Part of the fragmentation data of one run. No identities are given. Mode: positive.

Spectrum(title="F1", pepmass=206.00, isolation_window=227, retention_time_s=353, peak_mz=[53.039,55.055,65.039,73.076,79.059,81.077,83.093,85.035,95.054,97.068,98.100,100.116,155.154,198.185], rel_int=[9,36,7,100,10,15,26,10,10,8,6,29,28,34])

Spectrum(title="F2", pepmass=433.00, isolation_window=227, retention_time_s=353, peak_mz=[55.055,59.061,79.059,81.077,83.093,91.060,100.116,102.130,111.044,198.185,210.149,227.176,228.160,337.212], rel_int=[51,33,13,12,15,14,45,100,10,18,38,11,17,14])

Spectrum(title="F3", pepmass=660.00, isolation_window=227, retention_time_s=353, peak_mz=[55.055,59.061,81.077,83.093,100.116,102.130,111.044,155.155,182.154,196.170,198.186,226.009,599.402,600.406], rel_int=[17,23,23,24,58,72,18,31,42,27,100,23,49,16])

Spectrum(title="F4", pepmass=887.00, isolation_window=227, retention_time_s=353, peak_mz=[85.035,91.063,100.116,102.130,111.044,112.896,142.939,155.155,164.921,180.175,180.895,196.170,198.186,599.401], rel_int=[30,25,21,41,23,27,52,23,57,21,34,44,100,24])

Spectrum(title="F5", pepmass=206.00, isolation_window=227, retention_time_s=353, peak_mz=[53.039,55.055,65.039,73.076,79.059,81.077,83.093,85.035,95.054,97.068,100.116,116.107,155.154,198.185], rel_int=[8,38,7,100,9,18,26,10,10,7,25,7,28,34])

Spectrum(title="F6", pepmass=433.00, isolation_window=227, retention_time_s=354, peak_mz=[55.055,59.061,79.059,81.077,83.093,85.108,91.060,95.054,100.116,102.130,198.186,210.149,228.160,337.212], rel_int=[43,28,10,10,12,8,11,8,35,100,14,29,12,10])

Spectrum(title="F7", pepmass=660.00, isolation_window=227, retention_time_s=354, peak_mz=[55.055,59.061,81.077,83.093,100.116,102.130,111.044,155.154,182.154,196.170,198.186,226.009,599.402,600.405], rel_int=[18,18,21,22,55,88,17,27,44,25,100,27,54,19])

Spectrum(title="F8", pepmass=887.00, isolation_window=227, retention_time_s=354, peak_mz=[85.035,95.054,97.068,99.048,100.116,102.130,111.044,112.896,142.939,164.921,180.175,180.895,196.170,198.186], rel_int=[29,17,18,18,16,43,18,26,40,49,21,31,34,100])

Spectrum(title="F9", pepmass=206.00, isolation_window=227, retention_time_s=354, peak_mz=[53.039,55.055,73.076,79.059,81.077,83.093,85.035,91.060,95.054,97.068,100.116,116.107,155.154,198.185], rel_int=[10,42,100,12,20,27,14,8,12,9,28,8,30,39])

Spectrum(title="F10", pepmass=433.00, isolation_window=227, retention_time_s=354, peak_mz=[55.055,59.061,79.059,81.077,83.093,85.108,91.060,95.054,100.116,102.130,198.186,210.149,228.160,337.212], rel_int=[38,25,10,9,11,9,10,8,33,100,14,26,12,9])

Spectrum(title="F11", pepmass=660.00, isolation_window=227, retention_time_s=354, peak_mz=[55.055,59.061,81.077,83.093,100.116,102.130,111.044,155.155,182.154,196.170,198.186,226.009,599.402,600.406], rel_int=[19,22,24,24,63,97,19,23,49,25,100,27,59,21])

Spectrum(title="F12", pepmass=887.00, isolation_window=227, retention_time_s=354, peak_mz=[81.077,85.035,91.063,100.116,102.130,111.044,112.896,142.939,164.921,180.175,180.895,196.170,198.186,599.402], rel_int=[19,24,21,21,36,24,26,50,52,26,29,38,100,22])

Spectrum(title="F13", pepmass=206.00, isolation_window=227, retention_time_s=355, peak_mz=[53.039,55.055,73.076,79.059,81.077,83.093,85.035,91.059,95.054,97.068,100.116,116.107,155.154,198.185], rel_int=[9,42,100,13,21,29,11,8,12,9,32,8,30,42])

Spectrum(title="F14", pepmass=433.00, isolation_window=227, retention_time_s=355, peak_mz=[55.055,59.061,79.059,81.077,83.093,85.108,91.060,100.116,102.130,198.186,210.149,227.176,228.160,337.212], rel_int=[30,22,8,7,9,7,8,28,100,13,22,8,9,8])

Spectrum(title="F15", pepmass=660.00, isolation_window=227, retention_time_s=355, peak_mz=[55.055,59.061,81.077,83.093,100.116,102.130,111.044,155.154,182.154,196.170,198.186,226.009,599.402,600.405], rel_int=[17,21,20,21,57,99,18,21,45,23,100,24,56,19])

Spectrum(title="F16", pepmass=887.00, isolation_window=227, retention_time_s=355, peak_mz=[85.035,91.063,99.048,102.130,111.044,112.896,115.039,142.939,164.921,180.175,180.895,196.170,198.186,599.402], rel_int=[25,20,20,44,24,24,20,44,59,28,33,34,100,18])

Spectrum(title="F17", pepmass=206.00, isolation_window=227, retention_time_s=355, peak_mz=[53.039,55.055,73.076,79.059,81.077,83.093,85.035,95.054,97.068,98.100,100.116,116.107,155.154,198.185], rel_int=[11,51,100,16,28,35,13,15,12,11,49,12,28,58])

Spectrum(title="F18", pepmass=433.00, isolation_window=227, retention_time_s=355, peak_mz=[55.055,59.061,79.059,81.077,83.093,91.060,95.054,100.116,102.130,198.185,210.149,227.176,228.160,337.212], rel_int=[37,25,10,9,11,10,8,34,100,16,24,9,10,9])

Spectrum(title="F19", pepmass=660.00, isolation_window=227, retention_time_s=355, peak_mz=[55.055,59.061,81.077,83.093,85.108,100.116,102.130,111.044,182.154,196.170,198.186,226.009,599.402,600.405], rel_int=[17,23,24,23,16,60,93,20,48,21,100,22,60,21])

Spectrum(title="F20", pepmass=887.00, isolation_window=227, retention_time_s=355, peak_mz=[85.035,91.063,95.054,97.068,100.116,102.130,111.044,112.896,115.039,142.939,164.921,180.895,196.170,198.186], rel_int=[24,18,17,19,20,37,20,28,17,38,53,26,34,100])

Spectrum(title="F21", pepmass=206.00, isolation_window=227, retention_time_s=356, peak_mz=[53.039,55.055,65.039,73.076,79.059,81.077,83.093,85.035,91.059,95.054,100.116,116.107,155.154,198.185], rel_int=[15,55,12,100,18,31,36,14,12,18,67,13,28,61])

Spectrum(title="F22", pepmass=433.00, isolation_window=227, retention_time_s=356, peak_mz=[55.055,59.061,79.059,81.077,83.093,91.060,95.054,100.116,102.130,198.186,210.149,227.176,228.160,337.212], rel_int=[41,27,10,10,12,11,8,40,100,18,23,15,10,8])

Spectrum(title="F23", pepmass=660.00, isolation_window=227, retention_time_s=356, peak_mz=[55.055,59.061,81.077,83.093,85.108,100.116,102.130,111.044,182.154,196.170,198.186,226.009,599.402,600.406], rel_int=[18,23,22,24,13,65,87,20,48,23,100,19,61,19])

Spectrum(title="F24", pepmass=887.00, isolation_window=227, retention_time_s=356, peak_mz=[85.035,91.063,95.054,99.048,100.116,102.130,111.044,112.896,142.939,164.921,180.895,196.170,198.186,599.404], rel_int=[21,17,16,18,17,32,21,19,34,51,26,33,100,18])

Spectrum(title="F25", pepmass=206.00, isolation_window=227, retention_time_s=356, peak_mz=[53.039,55.055,65.039,73.076,79.059,81.077,83.093,85.035,95.054,98.100,100.116,116.107,155.154,198.185], rel_int=[16,50,11,73,16,31,34,12,19,12,100,14,24,59])

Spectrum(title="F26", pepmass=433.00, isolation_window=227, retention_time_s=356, peak_mz=[55.055,59.061,79.059,81.077,83.093,91.060,95.054,100.116,102.130,198.186,210.149,227.176,228.160,395.215], rel_int=[50,35,14,13,17,14,12,53,100,28,32,30,14,13])

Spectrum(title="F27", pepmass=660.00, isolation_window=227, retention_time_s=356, peak_mz=[55.055,59.061,81.077,83.093,100.116,102.130,111.044,182.154,196.170,198.186,226.009,599.402,600.406,621.384], rel_int=[18,22,22,25,75,71,23,52,21,100,17,69,22,17])

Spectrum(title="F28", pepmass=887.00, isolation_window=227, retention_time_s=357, peak_mz=[85.035,91.063,97.032,100.116,102.130,111.044,112.896,115.039,142.939,164.921,180.895,196.170,198.186,599.401], rel_int=[30,24,23,26,31,24,29,25,51,68,33,42,100,25])

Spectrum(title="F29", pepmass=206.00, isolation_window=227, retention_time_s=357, peak_mz=[53.039,55.055,59.061,65.039,73.076,79.059,81.077,83.093,95.054,98.100,100.116,116.107,155.154,198.185], rel_int=[8,35,10,7,35,9,18,23,9,7,100,7,11,36])

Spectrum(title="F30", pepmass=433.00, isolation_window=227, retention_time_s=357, peak_mz=[55.055,59.061,79.059,81.077,83.093,91.060,95.054,100.116,102.130,198.185,210.149,227.176,228.160,395.215], rel_int=[87,45,22,21,27,22,16,94,100,49,44,79,18,19])

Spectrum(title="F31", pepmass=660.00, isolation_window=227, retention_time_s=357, peak_mz=[55.055,59.061,81.077,83.093,100.116,102.130,111.044,182.154,196.170,198.186,226.009,599.402,600.405,621.384], rel_int=[23,24,23,28,83,52,27,58,24,100,17,81,27,29])

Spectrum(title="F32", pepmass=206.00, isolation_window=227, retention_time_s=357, peak_mz=[53.039,55.055,59.061,73.076,79.059,81.077,83.093,95.054,98.100,100.116,101.118,116.107,155.154,198.185], rel_int=[5,24,9,18,5,10,14,6,5,100,6,5,6,24])

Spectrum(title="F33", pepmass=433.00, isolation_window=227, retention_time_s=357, peak_mz=[55.055,59.061,79.059,81.077,83.093,91.060,100.116,102.130,198.185,210.149,227.176,228.179,249.158,395.215], rel_int=[72,34,18,19,22,17,76,48,52,32,100,15,21,19])

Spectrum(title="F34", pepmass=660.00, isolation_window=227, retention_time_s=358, peak_mz=[55.055,59.061,81.077,83.093,100.116,102.130,111.044,182.154,196.170,198.185,249.158,599.402,600.405,621.384], rel_int=[31,27,27,31,88,38,27,70,27,100,45,90,32,43])

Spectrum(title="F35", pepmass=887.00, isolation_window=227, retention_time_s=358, peak_mz=[72.081,85.035,97.032,111.044,112.896,115.039,127.039,142.939,145.050,164.921,180.175,180.895,196.170,198.186], rel_int=[23,34,22,33,43,24,28,63,23,100,30,48,38,60])

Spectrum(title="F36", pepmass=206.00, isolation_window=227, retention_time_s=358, peak_mz=[53.039,55.055,59.061,65.039,73.076,79.059,81.077,83.093,95.054,98.100,100.116,101.118,116.107,198.185], rel_int=[4,22,8,3,10,4,7,12,4,4,100,6,3,15])

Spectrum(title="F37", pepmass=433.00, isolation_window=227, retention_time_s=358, peak_mz=[55.055,59.061,79.059,81.077,83.093,100.116,102.130,196.170,198.185,210.149,227.176,228.179,249.157,395.215], rel_int=[42,12,9,11,14,52,16,9,35,14,100,13,30,12])

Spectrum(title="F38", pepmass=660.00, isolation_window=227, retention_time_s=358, peak_mz=[55.055,59.061,81.077,83.093,100.116,102.130,111.044,182.154,198.186,227.176,249.158,599.402,600.405,621.384], rel_int=[30,24,26,30,99,21,30,68,94,31,87,100,30,58])

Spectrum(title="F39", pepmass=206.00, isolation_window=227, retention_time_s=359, peak_mz=[53.039,55.055,59.061,65.039,73.076,79.059,81.077,83.093,95.054,98.100,100.116,101.118,116.107,198.185], rel_int=[3,18,7,2,7,2,6,11,3,3,100,7,2,12])

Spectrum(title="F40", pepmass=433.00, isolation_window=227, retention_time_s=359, peak_mz=[55.055,59.061,79.059,81.077,83.093,91.060,100.116,196.170,198.185,210.149,227.176,228.179,249.158,395.215], rel_int=[33,8,7,9,11,6,45,7,25,8,100,12,39,8])

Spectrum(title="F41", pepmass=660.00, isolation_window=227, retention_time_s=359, peak_mz=[55.055,59.061,81.077,83.093,100.116,111.044,182.154,198.186,227.176,249.158,599.402,600.405,621.384,622.387], rel_int=[22,17,18,24,72,27,47,68,34,100,76,25,54,23])

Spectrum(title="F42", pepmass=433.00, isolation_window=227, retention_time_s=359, peak_mz=[55.055,59.061,79.059,81.077,83.093,100.116,196.170,198.185,209.165,227.176,228.179,249.158,250.161,395.215], rel_int=[29,4,5,7,9,40,4,22,4,100,13,43,5,5])

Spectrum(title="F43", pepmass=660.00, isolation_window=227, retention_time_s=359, peak_mz=[55.055,59.061,81.077,83.093,100.116,111.044,182.154,198.186,227.176,249.158,599.402,600.405,621.384,622.387], rel_int=[23,17,18,23,72,23,43,58,37,100,64,22,66,21])

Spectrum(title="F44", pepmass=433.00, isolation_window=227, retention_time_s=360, peak_mz=[55.055,79.059,81.077,83.093,100.116,196.170,198.185,209.165,210.149,227.176,228.179,249.157,250.161,395.215], rel_int=[23,4,6,8,38,4,18,4,3,100,14,46,7,4])

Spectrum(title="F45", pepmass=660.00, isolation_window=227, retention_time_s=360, peak_mz=[55.055,59.061,81.077,83.093,100.116,111.044,182.154,198.186,227.176,249.158,599.402,600.405,621.384,622.388], rel_int=[22,15,18,18,69,25,38,49,41,100,49,19,55,17])

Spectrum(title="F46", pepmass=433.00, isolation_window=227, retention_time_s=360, peak_mz=[55.055,79.059,81.077,83.093,100.116,194.154,196.170,198.185,209.165,227.176,228.179,249.157,250.161,395.215], rel_int=[21,3,5,7,36,3,3,17,3,100,14,49,7,3])

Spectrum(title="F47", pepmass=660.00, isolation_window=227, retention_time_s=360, peak_mz=[55.055,81.077,83.093,100.116,111.044,182.154,198.186,227.176,249.158,250.161,599.402,600.405,621.384,622.387], rel_int=[18,16,17,66,25,35,49,39,100,16,53,20,63,22])

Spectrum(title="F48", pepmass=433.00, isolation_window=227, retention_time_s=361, peak_mz=[55.055,79.059,81.077,83.093,100.116,194.154,198.185,209.165,212.165,227.176,228.179,249.158,250.161,395.215], rel_int=[24,4,5,8,38,4,16,3,3,100,13,50,6,3])

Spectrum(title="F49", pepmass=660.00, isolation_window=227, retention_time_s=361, peak_mz=[55.055,81.077,83.093,95.054,100.116,111.044,182.154,198.186,227.176,249.158,250.161,599.402,621.384,622.388], rel_int=[19,16,18,15,67,21,34,44,36,100,16,45,47,18])

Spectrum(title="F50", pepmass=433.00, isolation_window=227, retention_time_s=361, peak_mz=[55.055,79.059,81.077,83.093,89.066,91.060,100.116,194.154,198.185,212.165,227.176,228.179,249.157,250.161], rel_int=[28,4,6,9,3,3,41,5,16,3,100,12,50,7])

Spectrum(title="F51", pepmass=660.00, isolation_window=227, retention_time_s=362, peak_mz=[55.055,59.061,81.077,83.093,95.054,100.116,111.044,182.154,198.186,227.176,249.158,599.402,621.384,622.388], rel_int=[20,15,15,16,16,64,23,34,46,39,100,46,50,21])

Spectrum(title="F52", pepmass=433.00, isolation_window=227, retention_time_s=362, peak_mz=[55.055,79.059,81.077,83.093,89.066,100.116,130.159,194.154,198.185,212.165,227.176,228.179,249.157,250.161], rel_int=[26,3,5,8,3,41,3,5,17,4,100,13,51,6])

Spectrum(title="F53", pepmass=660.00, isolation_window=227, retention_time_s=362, peak_mz=[55.055,81.077,83.093,97.068,100.116,111.044,182.154,198.185,227.176,249.158,599.402,600.405,621.384,622.388], rel_int=[18,15,16,14,68,22,32,46,43,100,49,18,60,22])

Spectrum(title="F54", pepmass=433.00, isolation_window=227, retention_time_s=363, peak_mz=[55.055,79.059,81.077,83.093,89.066,100.116,194.154,198.185,212.165,227.176,228.179,249.158,250.161,395.215], rel_int=[24,3,5,8,3,39,4,16,3,100,13,51,7,3])

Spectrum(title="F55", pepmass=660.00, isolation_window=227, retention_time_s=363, peak_mz=[55.055,81.077,83.057,83.093,100.116,111.044,182.154,198.186,227.176,249.158,599.402,600.405,621.384,622.387], rel_int=[19,16,14,14,62,21,36,51,42,100,56,16,64,21])

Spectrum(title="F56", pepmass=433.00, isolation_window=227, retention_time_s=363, peak_mz=[55.055,79.059,81.077,83.093,89.066,91.060,100.116,130.159,194.154,198.185,227.175,228.179,249.157,250.161], rel_int=[25,3,5,9,3,3,40,3,3,18,100,13,52,7])

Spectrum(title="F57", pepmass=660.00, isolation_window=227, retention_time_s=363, peak_mz=[55.055,59.061,83.093,95.054,100.116,111.044,182.154,198.185,227.176,249.158,599.402,600.405,621.384,622.387], rel_int=[20,17,18,17,64,24,32,54,45,100,43,17,60,20])

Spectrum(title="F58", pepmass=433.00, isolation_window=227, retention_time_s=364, peak_mz=[55.055,79.059,81.077,83.093,89.066,100.116,130.159,196.170,198.185,209.165,227.175,228.179,249.157,250.161], rel_int=[21,3,4,7,3,35,4,3,16,3,100,12,49,5])

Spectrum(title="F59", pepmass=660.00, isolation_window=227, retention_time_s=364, peak_mz=[55.055,81.077,83.093,95.054,100.116,111.044,182.154,198.186,227.176,249.158,599.402,600.405,621.384,622.387], rel_int=[19,17,15,16,60,24,32,52,43,100,50,18,57,20])

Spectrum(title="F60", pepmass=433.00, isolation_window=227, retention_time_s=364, peak_mz=[55.055,79.059,81.077,83.093,89.066,100.116,101.118,130.159,198.185,209.165,227.176,228.179,249.157,250.161], rel_int=[24,3,5,9,3,38,3,5,18,3,100,13,50,7])

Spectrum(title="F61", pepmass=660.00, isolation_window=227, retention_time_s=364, peak_mz=[55.055,81.077,83.093,100.116,111.044,182.154,198.186,227.176,249.158,250.161,599.402,600.405,621.384,622.388], rel_int=[18,15,15,59,21,33,54,45,100,15,50,17,53,20])

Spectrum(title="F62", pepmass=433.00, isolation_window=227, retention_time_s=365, peak_mz=[55.055,79.059,81.077,83.093,89.066,100.116,130.159,198.185,199.189,209.165,227.176,228.179,249.157,250.161], rel_int=[22,3,4,7,3,36,4,16,2,3,100,13,50,6])

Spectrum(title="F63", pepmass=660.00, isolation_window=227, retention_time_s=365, peak_mz=[55.055,81.077,83.093,95.054,100.116,111.044,182.154,198.185,227.176,249.158,599.402,600.405,621.384,622.387], rel_int=[19,16,18,15,66,22,34,48,50,100,53,20,60,20])

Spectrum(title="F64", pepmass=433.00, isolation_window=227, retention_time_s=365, peak_mz=[55.055,79.059,81.077,83.093,89.066,91.059,100.116,130.159,133.086,198.185,227.176,228.179,249.157,250.161], rel_int=[24,3,5,8,3,3,39,4,3,18,100,12,51,6])

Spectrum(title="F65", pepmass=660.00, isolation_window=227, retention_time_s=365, peak_mz=[55.055,81.077,83.093,95.054,100.116,111.044,182.154,198.186,227.176,249.158,599.402,600.405,621.384,622.387], rel_int=[19,19,17,14,66,23,34,54,45,100,48,16,62,18])

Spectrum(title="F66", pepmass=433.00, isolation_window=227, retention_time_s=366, peak_mz=[55.055,79.059,81.077,83.093,89.066,100.116,130.159,133.086,198.185,199.189,227.175,228.179,249.157,250.161], rel_int=[21,3,4,8,4,37,5,4,19,3,100,13,50,7])

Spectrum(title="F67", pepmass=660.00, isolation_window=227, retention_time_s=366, peak_mz=[55.055,59.061,81.077,83.093,100.116,111.044,182.154,198.185,227.176,249.158,599.402,600.405,621.384,622.387], rel_int=[19,16,18,17,62,23,31,56,45,100,44,15,52,21])

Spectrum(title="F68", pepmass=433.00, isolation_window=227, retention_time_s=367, peak_mz=[55.055,79.059,81.077,83.093,89.066,100.116,130.159,133.086,198.185,209.165,227.176,228.179,249.157,250.161], rel_int=[22,3,5,8,4,37,5,3,20,3,100,13,52,7])

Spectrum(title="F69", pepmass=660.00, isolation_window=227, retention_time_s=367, peak_mz=[55.055,81.077,83.093,95.054,100.116,111.044,182.154,198.186,227.176,249.158,599.402,600.405,621.384,622.387], rel_int=[18,19,20,16,62,21,38,62,45,100,53,18,63,23])

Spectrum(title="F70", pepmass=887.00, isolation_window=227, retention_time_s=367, peak_mz=[85.035,91.062,99.048,111.044,112.896,115.039,142.939,145.050,164.921,180.895,196.169,196.868,198.186,249.159], rel_int=[35,28,25,27,54,32,75,30,100,45,32,29,28,31])

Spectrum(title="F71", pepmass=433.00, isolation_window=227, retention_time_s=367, peak_mz=[55.055,81.077,83.093,89.066,100.116,130.159,133.086,198.185,199.189,227.176,228.179,249.157,250.161,395.215], rel_int=[21,5,7,4,37,6,3,20,3,100,13,51,7,3])

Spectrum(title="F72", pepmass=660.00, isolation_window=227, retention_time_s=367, peak_mz=[55.055,81.077,83.093,100.116,111.044,182.154,198.186,227.176,249.158,250.161,599.402,600.405,621.384,622.387], rel_int=[24,18,19,66,22,35,61,52,100,15,43,15,55,18])

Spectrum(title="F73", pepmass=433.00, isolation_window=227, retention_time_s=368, peak_mz=[55.055,81.077,83.093,89.066,100.116,130.159,133.086,196.170,198.185,209.165,227.176,228.179,249.158,250.161], rel_int=[20,5,7,4,33,7,4,3,22,3,100,12,51,6])

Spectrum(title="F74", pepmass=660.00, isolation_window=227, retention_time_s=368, peak_mz=[55.055,81.077,83.093,95.054,100.116,111.044,182.154,198.186,227.176,249.158,599.402,600.406,621.384,622.388], rel_int=[18,18,18,16,63,24,35,65,41,100,51,18,60,21])

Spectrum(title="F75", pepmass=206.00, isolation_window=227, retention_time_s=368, peak_mz=[55.055,59.061,81.077,83.093,98.100,100.116,101.118,198.185], rel_int=[16,5,5,10,2,100,7,10])

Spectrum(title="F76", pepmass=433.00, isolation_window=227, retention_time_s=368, peak_mz=[55.055,79.059,81.077,83.093,89.066,91.059,100.116,130.159,133.086,198.185,227.176,228.179,249.158,250.161], rel_int=[25,3,6,8,4,3,36,7,3,23,100,13,51,7])

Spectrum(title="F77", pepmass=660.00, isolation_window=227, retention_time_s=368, peak_mz=[55.055,59.061,81.077,83.093,100.116,111.044,182.154,198.186,227.176,249.158,599.402,600.406,621.384,622.388], rel_int=[18,17,18,17,64,23,31,68,41,100,50,18,56,21])

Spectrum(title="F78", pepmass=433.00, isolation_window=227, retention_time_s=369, peak_mz=[55.055,79.059,81.077,83.093,89.066,100.116,130.159,133.086,198.185,199.189,227.176,228.179,249.157,250.161], rel_int=[25,4,6,8,5,36,7,4,23,3,100,13,49,7])

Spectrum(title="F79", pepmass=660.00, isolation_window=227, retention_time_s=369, peak_mz=[55.055,59.061,81.077,83.093,95.054,100.116,111.044,182.154,198.186,227.176,249.158,599.402,621.384,622.388], rel_int=[19,17,23,19,16,75,25,39,74,40,100,46,50,16])

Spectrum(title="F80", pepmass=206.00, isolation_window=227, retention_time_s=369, peak_mz=[55.055,59.061,81.077,83.093,98.100,100.116,101.118,116.107,180.175,198.185], rel_int=[14,5,4,10,2,100,6,2,2,12])

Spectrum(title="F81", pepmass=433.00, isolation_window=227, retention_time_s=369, peak_mz=[55.055,79.059,81.077,83.093,89.066,100.116,130.159,133.086,198.185,199.189,227.176,228.179,249.157,250.161], rel_int=[28,4,7,10,5,41,8,4,26,4,100,13,51,7])

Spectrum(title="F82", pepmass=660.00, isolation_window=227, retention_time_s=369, peak_mz=[55.055,59.061,81.077,83.093,95.054,100.116,111.044,182.154,198.186,227.176,249.158,599.402,600.405,621.384], rel_int=[24,20,21,23,18,79,26,42,86,45,100,54,20,62])

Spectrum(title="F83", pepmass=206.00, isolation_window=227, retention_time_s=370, peak_mz=[53.039,55.055,59.061,79.059,81.077,83.093,98.100,100.116,101.118,116.107,180.175,198.185], rel_int=[3,17,7,2,5,10,3,100,6,3,2,12])

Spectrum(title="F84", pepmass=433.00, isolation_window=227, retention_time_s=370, peak_mz=[55.055,79.059,81.077,83.093,89.066,91.059,100.116,130.159,133.086,198.185,227.176,228.179,249.157,250.161], rel_int=[28,4,7,10,5,4,41,9,4,26,100,12,47,6])

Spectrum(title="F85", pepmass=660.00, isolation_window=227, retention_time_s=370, peak_mz=[55.055,59.061,81.077,83.093,100.116,111.044,182.154,198.186,227.176,249.158,599.402,600.406,621.384,622.387], rel_int=[21,16,22,19,68,25,39,82,42,100,57,19,54,20])

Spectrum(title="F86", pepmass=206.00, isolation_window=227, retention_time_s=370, peak_mz=[53.039,55.055,59.061,81.077,83.093,98.100,100.116,101.118,116.107,180.175,198.185], rel_int=[2,16,6,5,10,3,100,6,3,3,13])

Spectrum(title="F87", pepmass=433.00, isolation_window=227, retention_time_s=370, peak_mz=[55.055,81.077,83.093,89.066,91.060,100.116,130.159,133.086,198.185,199.189,227.176,228.179,249.158,250.161], rel_int=[26,8,9,6,4,41,11,5,28,4,100,13,48,6])

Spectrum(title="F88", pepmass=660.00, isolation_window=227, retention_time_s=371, peak_mz=[55.055,59.061,81.077,83.093,100.116,111.044,182.154,198.186,227.176,249.158,599.402,600.406,621.384,622.388], rel_int=[22,16,20,23,72,26,42,86,42,100,54,18,56,21])

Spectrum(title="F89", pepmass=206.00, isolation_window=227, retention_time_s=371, peak_mz=[53.039,55.055,59.061,81.077,83.093,98.100,100.116,101.118,116.107,180.175,198.185], rel_int=[2,16,5,5,11,3,100,6,2,3,13])

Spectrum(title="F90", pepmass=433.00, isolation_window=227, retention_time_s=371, peak_mz=[55.055,79.059,81.077,83.093,89.066,100.116,130.159,133.086,198.185,227.175,228.179,249.157,250.161,395.215], rel_int=[26,4,8,9,7,38,12,5,33,100,13,48,6,4])

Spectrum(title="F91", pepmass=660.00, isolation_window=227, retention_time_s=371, peak_mz=[55.055,59.061,81.077,83.093,100.116,111.044,182.154,198.185,227.176,249.158,599.402,600.405,621.384,622.388], rel_int=[24,17,24,20,69,26,41,88,44,100,59,17,58,18])

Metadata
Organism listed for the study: Air samples (PM2.5)
MS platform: Q Exactive HF-X
Study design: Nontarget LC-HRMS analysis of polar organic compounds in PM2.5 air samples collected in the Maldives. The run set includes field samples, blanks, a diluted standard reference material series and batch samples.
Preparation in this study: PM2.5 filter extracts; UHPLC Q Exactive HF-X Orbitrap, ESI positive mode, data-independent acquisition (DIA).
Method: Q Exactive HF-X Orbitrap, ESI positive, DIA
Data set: MCOH LC-Orbitrap HRMS ESI+ POC Dataset
Keywords: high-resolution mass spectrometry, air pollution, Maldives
